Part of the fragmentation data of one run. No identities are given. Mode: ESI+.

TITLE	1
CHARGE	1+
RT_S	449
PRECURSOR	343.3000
mz, norm. int.
81.071, 518
95.086, 947
109.102, 629
119.086, 395
161.133, 999
173.133, 483
175.148, 407
187.148, 511
229.195, 464
325.289, 692
$$$$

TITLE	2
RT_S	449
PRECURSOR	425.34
mz, norm. int.
81.071, 542
95.086, 999
107.086, 637
109.102, 913
121.102, 624
123.117, 583
135.117, 577
147.117, 404
149.133, 460
161.133, 538
$$$$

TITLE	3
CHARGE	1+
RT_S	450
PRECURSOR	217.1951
mz, norm. int.
95.086, 766
105.070, 285
107.086, 419
109.101, 700
119.086, 281
121.101, 450
123.117, 287
147.117, 445
161.132, 659
217.195, 999
$$$$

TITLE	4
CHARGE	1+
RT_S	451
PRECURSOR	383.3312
mz, norm. int.
81.070, 625
95.086, 999
107.086, 621
109.101, 636
119.086, 477
121.101, 613
135.117, 520
149.133, 541
161.132, 449
163.148, 641
$$$$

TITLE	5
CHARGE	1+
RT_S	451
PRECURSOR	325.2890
mz, norm. int.
81.070, 460
95.086, 999
109.102, 589
119.086, 361
121.102, 373
159.117, 380
161.132, 391
175.148, 340
187.148, 645
325.290, 642
$$$$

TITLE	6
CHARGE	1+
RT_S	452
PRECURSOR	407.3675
mz, norm. int.
69.070, 420
81.070, 564
95.086, 999
109.101, 808
121.101, 410
123.117, 428
161.132, 417
175.148, 381
187.148, 664
407.367, 447
$$$$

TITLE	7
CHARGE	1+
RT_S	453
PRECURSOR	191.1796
mz, norm. int.
69.071, 303
83.086, 211
93.070, 296
95.086, 859
107.086, 550
109.102, 482
121.101, 999
135.117, 796
149.133, 215
191.180, 993
$$$$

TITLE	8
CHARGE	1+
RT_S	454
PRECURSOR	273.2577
mz, norm. int.
81.070, 862
95.086, 999
107.086, 618
109.101, 854
121.101, 642
123.117, 615
135.117, 542
149.133, 825
161.133, 503
163.148, 530
$$$$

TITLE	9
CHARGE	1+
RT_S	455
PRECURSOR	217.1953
mz, norm. int.
95.086, 546
107.086, 353
109.101, 585
119.086, 312
121.101, 405
133.101, 290
147.117, 449
159.117, 436
161.132, 633
217.195, 999
$$$$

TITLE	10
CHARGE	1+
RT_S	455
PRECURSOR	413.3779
mz, norm. int.
81.070, 536
95.086, 999
107.086, 483
109.101, 647
121.101, 541
123.117, 325
135.117, 512
149.132, 786
163.148, 666
177.164, 537
$$$$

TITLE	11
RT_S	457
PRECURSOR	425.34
mz, norm. int.
81.071, 586
95.086, 999
107.086, 584
109.102, 942
121.102, 598
123.117, 519
135.117, 464
149.133, 416
161.133, 407
163.148, 441
$$$$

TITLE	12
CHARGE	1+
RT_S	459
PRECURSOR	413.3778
mz, norm. int.
81.070, 542
95.086, 999
107.086, 597
109.101, 710
121.101, 571
123.117, 379
135.117, 486
149.132, 664
163.148, 525
177.164, 478
$$$$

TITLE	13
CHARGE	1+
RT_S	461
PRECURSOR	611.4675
mz, norm. int.
67.055, 775
81.070, 999
93.070, 710
95.086, 969
107.086, 654
109.102, 623
121.101, 573
133.101, 576
145.101, 551
159.117, 563
$$$$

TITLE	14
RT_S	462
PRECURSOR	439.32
mz, norm. int.
81.070, 209
95.086, 472
107.086, 272
109.101, 415
119.086, 223
121.101, 285
123.117, 212
161.132, 211
179.143, 244
439.314, 999
$$$$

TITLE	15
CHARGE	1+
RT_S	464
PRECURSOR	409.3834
mz, norm. int.
69.071, 340
81.070, 496
95.086, 999
107.086, 440
109.102, 839
121.101, 512
123.117, 479
135.117, 426
149.133, 512
191.179, 347
$$$$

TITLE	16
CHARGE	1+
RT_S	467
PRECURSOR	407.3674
mz, norm. int.
81.070, 641
95.086, 999
107.086, 419
109.102, 690
121.101, 494
135.117, 420
137.133, 483
185.133, 670
187.148, 442
407.368, 779
$$$$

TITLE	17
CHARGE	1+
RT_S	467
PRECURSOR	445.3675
mz, norm. int.
69.070, 470
81.070, 538
95.086, 999
107.086, 652
109.101, 766
121.101, 477
123.117, 391
135.117, 655
147.116, 382
153.127, 639
$$$$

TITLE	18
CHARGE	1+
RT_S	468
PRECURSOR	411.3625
mz, norm. int.
81.070, 629
95.086, 979
107.086, 501
109.101, 653
121.101, 526
149.133, 459
163.148, 645
177.164, 999
189.164, 443
203.179, 462
$$$$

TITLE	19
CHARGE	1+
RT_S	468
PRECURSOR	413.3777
mz, norm. int.
81.070, 526
95.086, 999
107.086, 502
109.101, 659
121.101, 549
123.117, 353
135.117, 505
149.132, 839
163.148, 719
177.164, 632
$$$$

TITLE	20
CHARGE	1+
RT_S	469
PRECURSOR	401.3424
mz, norm. int.
69.071, 148
81.071, 209
95.086, 619
107.086, 219
109.102, 999
121.102, 268
123.117, 260
135.117, 224
149.133, 192
163.148, 155
$$$$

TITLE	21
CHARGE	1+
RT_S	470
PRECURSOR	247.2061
mz, norm. int.
81.071, 313
95.086, 661
109.102, 334
121.102, 348
123.081, 746
159.117, 394
173.133, 507
175.148, 566
229.196, 999
247.206, 498
$$$$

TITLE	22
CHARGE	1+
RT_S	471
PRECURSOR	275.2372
mz, norm. int.
81.071, 408
95.086, 796
109.102, 517
121.102, 531
123.081, 494
123.117, 375
133.101, 424
149.133, 379
187.148, 408
257.227, 999
$$$$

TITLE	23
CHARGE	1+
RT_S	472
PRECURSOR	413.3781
mz, norm. int.
81.070, 534
95.086, 999
107.086, 503
109.102, 735
121.101, 601
123.117, 322
135.117, 500
149.133, 925
163.148, 759
177.164, 651
$$$$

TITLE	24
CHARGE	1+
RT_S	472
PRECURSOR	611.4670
mz, norm. int.
67.055, 327
81.070, 501
93.070, 344
95.086, 466
107.086, 262
119.086, 252
121.101, 257
133.101, 267
147.117, 255
283.263, 999
$$$$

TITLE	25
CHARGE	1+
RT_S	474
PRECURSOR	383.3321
mz, norm. int.
69.071, 272
81.070, 499
95.086, 999
107.086, 387
109.102, 854
121.101, 391
123.117, 295
135.117, 447
149.133, 429
383.331, 782
$$$$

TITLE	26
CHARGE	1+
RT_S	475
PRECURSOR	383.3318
mz, norm. int.
81.071, 358
95.086, 999
107.086, 310
109.102, 808
121.102, 291
123.117, 278
135.117, 406
149.133, 382
205.196, 278
383.332, 651
$$$$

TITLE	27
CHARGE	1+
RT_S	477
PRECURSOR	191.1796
mz, norm. int.
69.071, 325
83.086, 208
93.070, 286
95.086, 887
107.086, 569
109.102, 514
121.101, 999
135.117, 759
149.133, 208
191.180, 973
$$$$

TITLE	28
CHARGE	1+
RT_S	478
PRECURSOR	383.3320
mz, norm. int.
81.070, 608
93.070, 377
95.086, 999
107.086, 490
109.101, 846
121.101, 513
123.117, 375
135.117, 518
149.132, 547
383.331, 637
$$$$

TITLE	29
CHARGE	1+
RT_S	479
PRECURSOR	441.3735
mz, norm. int.
81.070, 382
95.086, 972
109.102, 999
121.101, 486
123.117, 366
135.117, 378
149.133, 419
163.148, 290
189.164, 288
191.179, 289
$$$$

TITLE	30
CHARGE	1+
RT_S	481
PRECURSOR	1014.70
mz, norm. int.
1013.697, 975
1014.700, 999
$$$$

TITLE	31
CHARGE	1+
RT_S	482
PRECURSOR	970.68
mz, norm. int.
81.071, 6
93.071, 6
105.071, 8
970.675, 999
$$$$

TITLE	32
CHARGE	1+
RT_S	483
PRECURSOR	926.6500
mz, norm. int.
925.644, 999
926.648, 976
$$$$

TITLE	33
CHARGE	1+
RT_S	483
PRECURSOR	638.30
mz, norm. int.
473.231, 236
474.235, 140
485.231, 107
503.240, 82
515.240, 72
549.284, 72
559.268, 999
560.271, 639
587.262, 207
588.265, 137
$$$$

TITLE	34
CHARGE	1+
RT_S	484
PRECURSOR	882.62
mz, norm. int.
881.616, 999
882.619, 904
882.982, 6
$$$$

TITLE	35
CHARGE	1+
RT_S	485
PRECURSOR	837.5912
mz, norm. int.
837.591, 999
$$$$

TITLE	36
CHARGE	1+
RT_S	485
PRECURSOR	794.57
mz, norm. int.
81.071, 7
95.086, 8
107.086, 7
794.568, 999
$$$$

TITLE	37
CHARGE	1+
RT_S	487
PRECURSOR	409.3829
mz, norm. int.
69.071, 262
81.071, 511
95.086, 999
107.086, 353
109.102, 795
121.102, 443
123.117, 385
135.117, 268
137.133, 558
149.133, 279
$$$$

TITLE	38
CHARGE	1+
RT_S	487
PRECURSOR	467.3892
mz, norm. int.
81.071, 726
95.086, 999
107.086, 244
109.102, 424
121.102, 244
123.117, 351
133.102, 210
135.117, 204
137.133, 840
149.133, 161
$$$$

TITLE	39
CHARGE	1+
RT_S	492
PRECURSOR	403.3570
mz, norm. int.
81.070, 268
95.086, 999
107.086, 245
109.102, 846
111.081, 319
121.101, 264
123.117, 312
135.117, 279
149.133, 310
205.195, 418
$$$$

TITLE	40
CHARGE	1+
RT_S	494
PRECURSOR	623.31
mz, norm. int.
460.222, 63
461.229, 141
462.236, 171
474.239, 51
534.255, 136
561.288, 74
562.290, 999
563.293, 352
594.276, 96
623.314, 159
$$$$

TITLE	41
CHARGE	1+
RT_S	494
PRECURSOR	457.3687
mz, norm. int.
81.070, 338
95.086, 645
109.102, 414
121.102, 263
123.117, 343
137.133, 527
175.148, 477
243.211, 435
411.362, 999
439.358, 323
$$$$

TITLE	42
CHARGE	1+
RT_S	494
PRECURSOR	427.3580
mz, norm. int.
81.070, 521
95.086, 999
107.086, 631
109.102, 994
121.101, 695
135.117, 559
147.117, 465
149.133, 803
161.133, 420
177.164, 454
$$$$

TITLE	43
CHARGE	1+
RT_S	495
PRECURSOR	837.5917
mz, norm. int.
81.071, 9
95.086, 5
107.086, 9
121.102, 5
837.587, 999
$$$$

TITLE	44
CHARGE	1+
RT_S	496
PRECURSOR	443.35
mz, norm. int.
81.070, 247
95.086, 857
107.086, 293
109.101, 999
121.101, 342
123.117, 294
125.096, 222
135.117, 340
149.132, 343
205.195, 428
$$$$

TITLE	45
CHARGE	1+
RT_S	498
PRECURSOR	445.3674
mz, norm. int.
81.070, 467
95.086, 975
107.086, 470
109.101, 999
121.101, 558
123.117, 485
135.117, 313
149.132, 409
163.148, 331
205.195, 408
$$$$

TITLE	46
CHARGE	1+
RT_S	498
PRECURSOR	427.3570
mz, norm. int.
69.071, 262
81.070, 300
95.086, 953
107.086, 495
109.101, 999
121.101, 548
123.117, 337
135.117, 290
149.133, 300
203.180, 324
$$$$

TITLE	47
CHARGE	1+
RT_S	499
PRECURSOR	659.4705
mz, norm. int.
64.064, 16
64.067, 8
375.199, 25
376.203, 10
659.471, 999
$$$$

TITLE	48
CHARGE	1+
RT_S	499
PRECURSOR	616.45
mz, norm. int.
331.174, 26
332.178, 9
616.448, 999
$$$$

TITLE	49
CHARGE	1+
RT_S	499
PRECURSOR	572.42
mz, norm. int.
287.146, 33
288.150, 9
572.421, 999
$$$$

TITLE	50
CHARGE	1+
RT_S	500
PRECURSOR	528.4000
mz, norm. int.
243.121, 27
528.396, 999
$$$$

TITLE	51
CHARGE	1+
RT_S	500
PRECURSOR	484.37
mz, norm. int.
63.876, 33
199.094, 16
484.370, 999
$$$$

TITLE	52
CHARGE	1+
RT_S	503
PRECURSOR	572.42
mz, norm. int.
89.060, 19
287.146, 33
572.421, 999
$$$$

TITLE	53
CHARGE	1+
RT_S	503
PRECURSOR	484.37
mz, norm. int.
69.071, 13
81.070, 23
89.060, 21
95.086, 34
107.086, 18
109.101, 23
123.117, 13
484.369, 999
$$$$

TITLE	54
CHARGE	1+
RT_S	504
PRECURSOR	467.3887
mz, norm. int.
81.070, 488
95.086, 999
107.086, 513
109.102, 618
121.101, 570
135.117, 396
161.133, 399
191.179, 394
203.180, 475
217.195, 443
$$$$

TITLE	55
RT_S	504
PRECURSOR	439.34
mz, norm. int.
81.070, 50
89.060, 66
93.070, 33
95.086, 88
107.086, 41
109.101, 79
121.101, 54
133.102, 41
135.117, 43
439.340, 999
$$$$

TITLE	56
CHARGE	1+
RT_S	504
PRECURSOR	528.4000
mz, norm. int.
89.060, 18
95.086, 12
243.120, 32
528.395, 999
$$$$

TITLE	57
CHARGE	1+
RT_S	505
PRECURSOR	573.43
mz, norm. int.
89.060, 7
93.070, 6
95.086, 7
573.432, 999
$$$$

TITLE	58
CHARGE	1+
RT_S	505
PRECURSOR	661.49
mz, norm. int.
81.070, 16
93.070, 6
95.086, 13
107.086, 10
121.102, 11
661.485, 999
$$$$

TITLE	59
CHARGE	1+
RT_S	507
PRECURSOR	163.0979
mz, norm. int.
54.035, 993
81.045, 743
95.061, 120
107.086, 73
121.064, 83
122.072, 999
123.081, 62
136.087, 360
140.082, 72
163.098, 980
$$$$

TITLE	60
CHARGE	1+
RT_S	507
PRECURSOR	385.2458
mz, norm. int.
57.071, 42
71.086, 43
77.017, 15
102.012, 366
118.973, 54
160.995, 739
231.098, 22
273.120, 999
274.122, 46
385.246, 311
$$$$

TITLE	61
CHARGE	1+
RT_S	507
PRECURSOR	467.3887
mz, norm. int.
81.070, 455
95.086, 999
107.086, 519
109.102, 742
119.086, 419
121.102, 662
133.101, 393
135.117, 414
147.117, 367
149.133, 395
$$$$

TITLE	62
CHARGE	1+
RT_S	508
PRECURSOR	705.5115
mz, norm. int.
81.071, 7
89.060, 8
93.070, 6
95.086, 15
705.511, 999
$$$$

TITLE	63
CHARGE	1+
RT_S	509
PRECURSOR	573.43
mz, norm. int.
69.070, 6
81.071, 15
89.060, 19
93.071, 5
95.086, 8
121.102, 8
147.118, 5
573.433, 999
$$$$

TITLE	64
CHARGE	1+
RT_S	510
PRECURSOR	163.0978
mz, norm. int.
54.035, 898
81.045, 751
95.061, 110
107.086, 71
121.064, 80
121.076, 60
122.072, 999
123.080, 55
136.087, 436
163.098, 935
$$$$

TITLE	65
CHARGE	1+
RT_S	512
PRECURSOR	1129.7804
mz, norm. int.
1129.782, 999
$$$$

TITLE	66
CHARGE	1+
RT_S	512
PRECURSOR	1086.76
mz, norm. int.
1085.755, 867
1086.758, 999
$$$$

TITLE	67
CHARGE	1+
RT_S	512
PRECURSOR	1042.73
mz, norm. int.
1041.728, 936
1042.731, 999
$$$$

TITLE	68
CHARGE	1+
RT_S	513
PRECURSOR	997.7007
mz, norm. int.
997.702, 999
$$$$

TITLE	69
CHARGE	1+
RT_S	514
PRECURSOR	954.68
mz, norm. int.
953.274, 8
953.675, 976
954.678, 999
$$$$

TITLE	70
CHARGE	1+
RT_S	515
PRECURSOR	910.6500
mz, norm. int.
909.648, 999
910.651, 949
$$$$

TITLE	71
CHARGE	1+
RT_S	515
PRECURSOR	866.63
mz, norm. int.
865.622, 879
866.625, 999
$$$$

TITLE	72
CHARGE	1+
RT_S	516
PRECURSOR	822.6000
mz, norm. int.
821.594, 999
822.597, 915
$$$$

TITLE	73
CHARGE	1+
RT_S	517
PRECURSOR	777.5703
mz, norm. int.
95.086, 6
777.570, 999
$$$$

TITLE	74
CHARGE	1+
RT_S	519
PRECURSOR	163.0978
mz, norm. int.
54.035, 906
81.045, 642
95.061, 122
107.086, 61
121.064, 92
122.072, 999
123.080, 68
136.087, 487
140.082, 57
163.098, 992
$$$$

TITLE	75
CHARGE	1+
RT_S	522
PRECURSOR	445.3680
mz, norm. int.
57.071, 442
69.071, 804
71.086, 410
81.070, 493
83.086, 498
95.086, 439
97.102, 460
109.101, 340
139.075, 999
165.091, 335
$$$$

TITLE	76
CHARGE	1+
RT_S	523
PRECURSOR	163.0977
mz, norm. int.
54.035, 881
81.045, 690
95.061, 114
121.064, 81
121.076, 62
122.071, 999
123.080, 64
136.087, 495
140.082, 60
163.098, 986
$$$$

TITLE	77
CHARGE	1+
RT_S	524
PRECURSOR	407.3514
mz, norm. int.
57.071, 309
69.071, 318
81.070, 355
83.086, 270
95.086, 433
97.102, 189
99.045, 924
109.102, 295
125.060, 999
141.055, 304
$$$$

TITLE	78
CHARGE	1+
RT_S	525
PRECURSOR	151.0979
mz, norm. int.
67.030, 63
68.050, 127
69.045, 113
83.061, 95
109.076, 158
110.072, 503
111.079, 693
124.087, 168
134.071, 116
151.098, 999
$$$$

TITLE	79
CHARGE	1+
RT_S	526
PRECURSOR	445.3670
mz, norm. int.
57.071, 575
69.070, 485
71.086, 369
83.086, 337
95.086, 304
137.060, 999
139.075, 396
151.075, 379
179.070, 616
417.373, 281
$$$$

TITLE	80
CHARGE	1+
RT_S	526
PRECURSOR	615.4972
mz, norm. int.
67.055, 383
69.070, 328
81.070, 568
89.060, 999
93.070, 385
95.086, 622
119.086, 355
121.101, 352
133.086, 352
135.117, 314
$$$$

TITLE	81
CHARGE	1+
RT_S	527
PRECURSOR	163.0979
mz, norm. int.
54.035, 923
81.045, 723
95.061, 132
113.964, 68
121.064, 79
122.071, 977
123.080, 74
136.087, 481
140.082, 60
163.098, 999
$$$$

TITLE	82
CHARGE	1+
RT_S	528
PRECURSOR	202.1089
mz, norm. int.
79.030, 57
93.045, 53
120.056, 179
121.064, 47
134.072, 56
161.082, 999
162.088, 56
175.097, 42
179.093, 68
202.109, 164
$$$$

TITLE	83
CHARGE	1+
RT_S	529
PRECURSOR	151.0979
mz, norm. int.
67.030, 81
68.050, 117
69.045, 109
83.061, 87
109.076, 151
110.072, 474
111.079, 733
124.087, 159
134.071, 113
151.098, 999
$$$$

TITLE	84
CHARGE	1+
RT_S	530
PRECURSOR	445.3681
mz, norm. int.
57.071, 375
69.070, 386
71.086, 279
83.086, 307
97.102, 178
137.060, 268
139.075, 316
151.075, 229
177.091, 999
179.070, 173
$$$$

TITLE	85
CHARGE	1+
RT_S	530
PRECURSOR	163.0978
mz, norm. int.
54.035, 939
81.045, 668
95.061, 131
121.064, 75
121.076, 63
122.072, 992
123.080, 73
136.087, 508
140.082, 73
163.098, 999
$$$$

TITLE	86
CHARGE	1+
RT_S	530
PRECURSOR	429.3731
mz, norm. int.
57.071, 204
69.071, 208
81.070, 218
95.086, 567
107.086, 194
109.102, 724
121.101, 201
123.117, 193
135.117, 171
165.091, 999
$$$$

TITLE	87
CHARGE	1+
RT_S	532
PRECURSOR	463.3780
mz, norm. int.
57.071, 427
69.070, 438
71.086, 282
83.086, 320
97.102, 264
137.060, 323
139.075, 466
177.091, 999
179.070, 387
445.367, 390
$$$$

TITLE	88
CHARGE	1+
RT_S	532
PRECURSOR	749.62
mz, norm. int.
69.071, 23
81.070, 67
95.086, 37
107.086, 29
109.102, 28
121.101, 30
151.076, 40
189.091, 999
190.094, 136
229.123, 19
$$$$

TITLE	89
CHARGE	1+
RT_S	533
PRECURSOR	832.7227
mz, norm. int.
71.086, 49
83.086, 16
85.102, 29
87.045, 18
89.060, 122
95.086, 16
97.102, 16
133.086, 26
311.294, 999
312.298, 107
$$$$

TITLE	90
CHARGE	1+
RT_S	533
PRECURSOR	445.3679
mz, norm. int.
57.071, 596
69.070, 723
71.086, 366
81.070, 466
83.086, 584
95.086, 430
97.101, 417
107.086, 298
109.101, 279
139.075, 999
$$$$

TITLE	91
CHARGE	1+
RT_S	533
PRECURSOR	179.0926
mz, norm. int.
56.014, 389
68.050, 72
95.061, 275
97.040, 227
110.072, 91
136.087, 139
137.082, 999
138.102, 94
162.102, 76
179.093, 181
$$$$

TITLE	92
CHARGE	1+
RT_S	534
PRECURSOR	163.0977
mz, norm. int.
54.035, 872
81.045, 659
95.061, 134
113.964, 60
121.064, 90
121.076, 60
122.071, 956
123.079, 81
136.087, 484
163.098, 999
$$$$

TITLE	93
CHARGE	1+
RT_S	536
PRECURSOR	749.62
mz, norm. int.
69.070, 23
81.070, 82
95.086, 47
107.086, 31
109.102, 34
121.101, 32
151.075, 41
189.091, 999
190.094, 143
229.122, 22
$$$$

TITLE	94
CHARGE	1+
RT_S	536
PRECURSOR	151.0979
mz, norm. int.
67.030, 82
68.050, 127
69.045, 112
83.061, 102
109.076, 153
110.072, 537
111.079, 694
124.087, 179
134.071, 137
151.098, 999
$$$$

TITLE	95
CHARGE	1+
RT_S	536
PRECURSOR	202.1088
mz, norm. int.
79.029, 51
93.045, 63
120.056, 195
121.064, 52
134.072, 52
161.082, 999
162.088, 51
175.098, 38
179.092, 67
202.109, 200
$$$$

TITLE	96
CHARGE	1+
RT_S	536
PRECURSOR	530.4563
mz, norm. int.
81.070, 109
86.060, 892
87.045, 244
95.086, 265
104.071, 999
109.101, 245
121.101, 93
123.117, 84
149.133, 94
205.195, 153
$$$$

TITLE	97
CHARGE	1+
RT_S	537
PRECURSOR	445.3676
mz, norm. int.
57.071, 781
69.070, 948
71.086, 520
81.070, 661
83.086, 713
95.086, 685
97.101, 446
109.101, 515
139.075, 999
165.091, 494
$$$$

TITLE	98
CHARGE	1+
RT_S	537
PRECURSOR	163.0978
mz, norm. int.
54.035, 912
81.045, 677
95.061, 138
113.964, 75
121.064, 80
121.076, 63
122.071, 999
136.087, 503
140.082, 59
163.098, 964
$$$$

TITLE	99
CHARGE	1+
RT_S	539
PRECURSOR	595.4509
mz, norm. int.
81.070, 519
93.070, 612
105.070, 917
107.086, 566
119.086, 999
121.101, 578
133.101, 709
145.101, 887
147.117, 443
157.101, 481
$$$$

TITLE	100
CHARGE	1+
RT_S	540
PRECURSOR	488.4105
mz, norm. int.
57.071, 118
69.071, 47
71.086, 107
81.071, 56
85.102, 75
149.096, 76
165.091, 999
177.091, 145
191.106, 58
205.122, 61
$$$$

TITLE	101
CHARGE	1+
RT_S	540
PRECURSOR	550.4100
mz, norm. int.
93.070, 687
95.086, 413
105.070, 591
107.086, 713
119.086, 999
121.101, 846
131.086, 541
133.101, 511
145.101, 764
157.101, 415
$$$$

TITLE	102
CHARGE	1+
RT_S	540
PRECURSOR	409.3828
mz, norm. int.
69.070, 407
81.070, 549
95.086, 980
107.086, 400
109.101, 999
121.101, 422
123.117, 525
135.117, 388
163.148, 383
191.179, 333
$$$$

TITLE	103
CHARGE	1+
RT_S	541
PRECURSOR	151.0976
mz, norm. int.
67.030, 84
68.050, 115
69.045, 89
83.061, 95
109.076, 156
110.071, 520
111.079, 723
124.087, 176
134.071, 119
151.097, 999
$$$$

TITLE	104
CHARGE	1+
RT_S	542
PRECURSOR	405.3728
mz, norm. int.
57.071, 453
69.070, 300
71.086, 376
139.075, 999
151.112, 307
167.106, 454
181.122, 744
195.138, 688
209.153, 469
405.372, 509
$$$$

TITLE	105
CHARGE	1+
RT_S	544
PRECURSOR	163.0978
mz, norm. int.
54.035, 817
81.045, 645
95.061, 114
113.964, 128
121.064, 81
121.076, 61
122.071, 985
123.080, 65
136.087, 513
163.098, 999
$$$$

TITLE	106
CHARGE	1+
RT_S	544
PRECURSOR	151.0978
mz, norm. int.
67.030, 78
68.050, 109
69.045, 98
83.061, 91
109.076, 156
110.072, 503
111.079, 694
124.087, 166
134.071, 108
151.098, 999
$$$$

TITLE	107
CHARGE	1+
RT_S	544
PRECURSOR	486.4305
mz, norm. int.
81.070, 414
95.086, 999
109.101, 595
123.116, 406
163.148, 337
385.084, 294
405.651, 277
410.694, 280
$$$$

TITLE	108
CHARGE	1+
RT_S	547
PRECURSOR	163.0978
mz, norm. int.
54.035, 842
81.045, 642
95.061, 132
113.964, 142
121.064, 72
122.071, 957
123.080, 63
136.087, 518
140.082, 62
163.098, 999
$$$$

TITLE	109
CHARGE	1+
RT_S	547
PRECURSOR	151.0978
mz, norm. int.
67.030, 73
68.050, 113
69.045, 105
83.061, 102
109.076, 165
110.072, 493
111.079, 690
124.087, 142
134.071, 120
151.098, 999
$$$$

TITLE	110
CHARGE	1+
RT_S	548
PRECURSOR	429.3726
mz, norm. int.
57.071, 214
71.086, 155
85.102, 99
95.086, 74
149.096, 102
163.111, 181
165.091, 999
177.091, 161
191.106, 134
205.122, 137
$$$$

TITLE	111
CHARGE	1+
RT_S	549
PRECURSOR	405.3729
mz, norm. int.
57.071, 477
71.086, 390
83.086, 302
139.075, 999
151.111, 333
167.106, 386
181.122, 703
195.138, 714
209.153, 580
405.374, 433
$$$$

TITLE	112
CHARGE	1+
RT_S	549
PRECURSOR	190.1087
mz, norm. int.
67.030, 247
80.050, 323
107.061, 655
122.071, 231
148.087, 818
149.082, 999
150.090, 394
163.098, 259
173.082, 253
190.109, 658
$$$$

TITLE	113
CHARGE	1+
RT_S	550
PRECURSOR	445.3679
mz, norm. int.
57.071, 649
69.071, 999
81.070, 550
83.086, 661
95.086, 667
109.102, 547
139.076, 563
151.076, 442
165.091, 825
203.107, 574
$$$$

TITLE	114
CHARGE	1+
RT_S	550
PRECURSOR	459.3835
mz, norm. int.
57.071, 156
69.071, 215
71.086, 75
81.070, 77
83.086, 162
95.086, 79
149.096, 88
165.091, 999
193.086, 273
203.107, 149
$$$$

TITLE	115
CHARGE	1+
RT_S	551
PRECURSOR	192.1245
mz, norm. int.
109.076, 386
110.072, 533
112.088, 213
134.071, 269
149.082, 477
150.103, 443
151.098, 441
152.106, 249
175.098, 442
192.124, 999
$$$$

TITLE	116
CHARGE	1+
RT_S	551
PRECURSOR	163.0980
mz, norm. int.
54.035, 893
81.045, 665
95.061, 135
113.964, 113
121.064, 88
122.072, 997
123.080, 70
136.087, 577
140.082, 59
163.098, 999
$$$$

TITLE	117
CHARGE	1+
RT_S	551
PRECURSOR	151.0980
mz, norm. int.
67.030, 87
68.050, 121
69.045, 100
83.061, 104
109.076, 155
110.072, 491
111.079, 698
124.087, 160
134.071, 120
151.098, 999
$$$$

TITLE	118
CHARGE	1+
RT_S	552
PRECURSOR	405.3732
mz, norm. int.
57.071, 270
93.070, 597
95.086, 462
111.081, 367
139.075, 999
153.091, 470
167.107, 360
181.122, 319
195.138, 276
405.373, 344
$$$$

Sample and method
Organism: Euphorbiaceae
Instrument: Q-Exactive Plus
Preparation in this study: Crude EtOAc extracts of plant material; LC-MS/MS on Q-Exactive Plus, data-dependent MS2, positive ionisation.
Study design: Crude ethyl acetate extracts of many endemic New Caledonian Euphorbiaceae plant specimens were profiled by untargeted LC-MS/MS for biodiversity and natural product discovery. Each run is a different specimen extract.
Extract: ethyl acetate
Material: plant crude extract
Method: Q-Exactive Plus, ddMS2, positive mode
Setting: New Caledonia
Study: New Caledonian Euphorbiaceae part2
